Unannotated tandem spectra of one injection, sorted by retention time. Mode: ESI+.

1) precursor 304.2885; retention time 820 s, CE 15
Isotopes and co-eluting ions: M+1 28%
304.288 / 100
212.232 / 39
91.056 / 30
246.285 / 19
58.069 / 9
213.234 / 8
290.165 / 8
113.116 / 6
147.102 / 5
226.927 / 5
225.135 / 4
156.080 / 4
176.078 / 4
165.090 / 3
180.090 / 3
136.111 / 3
202.827 / 3
92.061 / 3
229.005 / 3
237.907 / 3
273.161 / 3
248.951 / 2
185.026 / 2
214.238 / 2
217.064 / 2
230.177 / 2
292.120 / 2

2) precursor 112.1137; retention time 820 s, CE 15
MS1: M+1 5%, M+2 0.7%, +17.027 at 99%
56.956 / 100

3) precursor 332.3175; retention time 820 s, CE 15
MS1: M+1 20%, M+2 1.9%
332.318 / 100
240.262 / 61
91.057 / 19
241.265 / 9
92.059 / 2

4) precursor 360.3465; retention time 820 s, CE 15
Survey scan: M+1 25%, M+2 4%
360.345 / 100
268.292 / 57
91.056 / 10
269.295 / 7
270.294 / 4
123.080 / 4
128.060 / 3
309.131 / 3
224.918 / 3
111.081 / 2
217.059 / 2
270.166 / 2
337.142 / 2
269.285 / 2
92.062 / 2
195.088 / 2
287.122 / 2
332.751 / 2
162.063 / 2
254.240 / 2
136.085 / 1
351.265 / 1
228.918 / 1
289.185 / 1
114.128 / 1
185.967 / 1

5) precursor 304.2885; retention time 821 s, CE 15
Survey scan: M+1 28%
212.232 / 100
304.287 / 88
91.057 / 38
286.845 / 21
271.178 / 8
94.069 / 8
247.076 / 7
116.092 / 6
171.089 / 5
200.159 / 5
213.115 / 5
148.036 / 4
189.124 / 3
144.093 / 3
231.176 / 3
193.169 / 3
209.029 / 3
214.243 / 3
158.101 / 3
119.088 / 3
143.084 / 3
249.148 / 3
210.926 / 2
266.985 / 2
227.861 / 2
117.069 / 2
176.980 / 2
212.801 / 2

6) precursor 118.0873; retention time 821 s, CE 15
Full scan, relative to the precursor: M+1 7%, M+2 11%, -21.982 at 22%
118.089 / 100

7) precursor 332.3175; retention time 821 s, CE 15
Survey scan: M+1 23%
332.317 / 100
240.262 / 55
91.057 / 14
241.266 / 8
290.856 / 6
220.176 / 4
82.933 / 3
137.153 / 2
143.079 / 2
123.881 / 2
93.888 / 2
92.064 / 2
51.932 / 1
79.030 / 1
293.987 / 1
123.097 / 1
268.787 / 1
121.941 / 1
65.043 / 1

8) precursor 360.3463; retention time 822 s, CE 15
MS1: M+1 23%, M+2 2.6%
360.346 / 100
268.290 / 30
91.057 / 27
269.296 / 9
238.214 / 5
230.981 / 4
65.041 / 3
199.083 / 3
212.085 / 3
268.731 / 3
172.110 / 3
271.235 / 3
105.060 / 3
170.142 / 2
155.085 / 2
210.092 / 2
312.810 / 2
328.901 / 2
269.288 / 2
254.241 / 2
132.094 / 2
175.198 / 2
321.719 / 2
343.791 / 2
268.222 / 2
337.282 / 2
106.066 / 1
240.856 / 1
324.147 / 1
147.117 / 1
270.236 / 1
345.170 / 1
226.193 / 1
112.111 / 1
254.225 / 1
141.076 / 1

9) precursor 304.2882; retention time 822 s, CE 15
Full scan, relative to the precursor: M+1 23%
304.288 / 100
212.232 / 41
91.057 / 40
254.923 / 33
212.241 / 10
268.024 / 10
213.236 / 9
158.095 / 5
298.071 / 4
198.917 / 4
85.103 / 4
214.246 / 4
289.002 / 4
147.077 / 3
260.135 / 3
108.083 / 2
235.139 / 2
262.222 / 2
161.128 / 2
58.069 / 2

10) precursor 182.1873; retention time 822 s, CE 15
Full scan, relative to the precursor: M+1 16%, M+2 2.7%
106.962 / 100
106.047 / 77
137.107 / 77
141.102 / 70

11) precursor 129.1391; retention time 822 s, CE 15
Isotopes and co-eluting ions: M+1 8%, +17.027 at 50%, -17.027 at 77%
117.824 / 100

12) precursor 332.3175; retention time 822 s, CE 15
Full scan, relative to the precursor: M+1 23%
332.318 / 100
240.261 / 46
91.057 / 16
241.268 / 4
241.262 / 2
242.266 / 1

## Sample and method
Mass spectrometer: Waters SYNAPT G2-S
